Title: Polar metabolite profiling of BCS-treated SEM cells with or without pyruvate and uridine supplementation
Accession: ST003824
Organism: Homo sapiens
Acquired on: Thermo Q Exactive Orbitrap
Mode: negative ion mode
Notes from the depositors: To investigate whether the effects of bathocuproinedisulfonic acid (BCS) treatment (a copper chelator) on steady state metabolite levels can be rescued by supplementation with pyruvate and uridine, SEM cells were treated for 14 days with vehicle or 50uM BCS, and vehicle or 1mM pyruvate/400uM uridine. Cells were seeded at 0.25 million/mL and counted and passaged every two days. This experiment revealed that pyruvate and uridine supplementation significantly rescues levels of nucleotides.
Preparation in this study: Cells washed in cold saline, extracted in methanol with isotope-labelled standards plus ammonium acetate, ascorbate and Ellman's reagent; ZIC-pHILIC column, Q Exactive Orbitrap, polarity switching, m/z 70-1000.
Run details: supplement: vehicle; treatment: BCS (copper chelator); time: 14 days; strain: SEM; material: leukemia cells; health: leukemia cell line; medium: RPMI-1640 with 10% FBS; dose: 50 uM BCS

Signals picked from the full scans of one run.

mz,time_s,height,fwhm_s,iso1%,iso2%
337.041,750,9.3e4,6,7,-
408.046,750,9.0e4,11,-,-
242.176,750,6.9e4,9,-,-
259.961,750,6.8e4,15,-,-
327.064,750,6.1e4,9,-,-
609.167,751,2.3e5,6,31,-
236.997,751,1.7e5,3,-,-
525.053,751,1.4e5,6,36,-
276.983,751,1.2e5,8,-,-
179.056,751,1.1e5,79,-,-
90.971,751,1.0e5,5,-,-
547.035,751,9.6e4,8,15,-
342.035,751,9.2e4,6,-,-
228.013,751,9.2e4,5,-,-
171.987,751,9.2e4,12,-,-
359.025,751,9.1e4,9,-,-
146.025,751,8.4e4,139,-,-
294.993,751,8.3e4,5,-,-
251.961,751,8.2e4,3,-,-
124.022,751,8.0e4,8,-,-
74.025,751,6.9e4,323,-,-
385.062,751,6.1e4,28,-,-
380.052,753,8.1e4,12,-,-
212.002,753,9.9e5,28,-,-
226.018,753,9.4e5,26,-,-
326.061,753,5.1e5,11,-,-
83.014,753,1.8e5,135,-,-
631.149,753,1.7e5,7,15,-
73.029,753,1.6e5,15,-,-
402.047,753,1.4e5,9,10,-
139.023,753,1.2e5,132,-,-
96.977,753,1.2e5,303,-,-
113.024,753,1.2e5,122,-,-
185.112,753,1.0e5,332,-,-
133.014,753,9.8e4,23,-,-
158.127,753,9.3e4,323,-,-
294.179,753,8.9e4,20,-,-
146.046,753,8.5e4,12,-,-
150.002,753,8.2e4,318,-,-
503.981,753,7.3e4,5,-,-
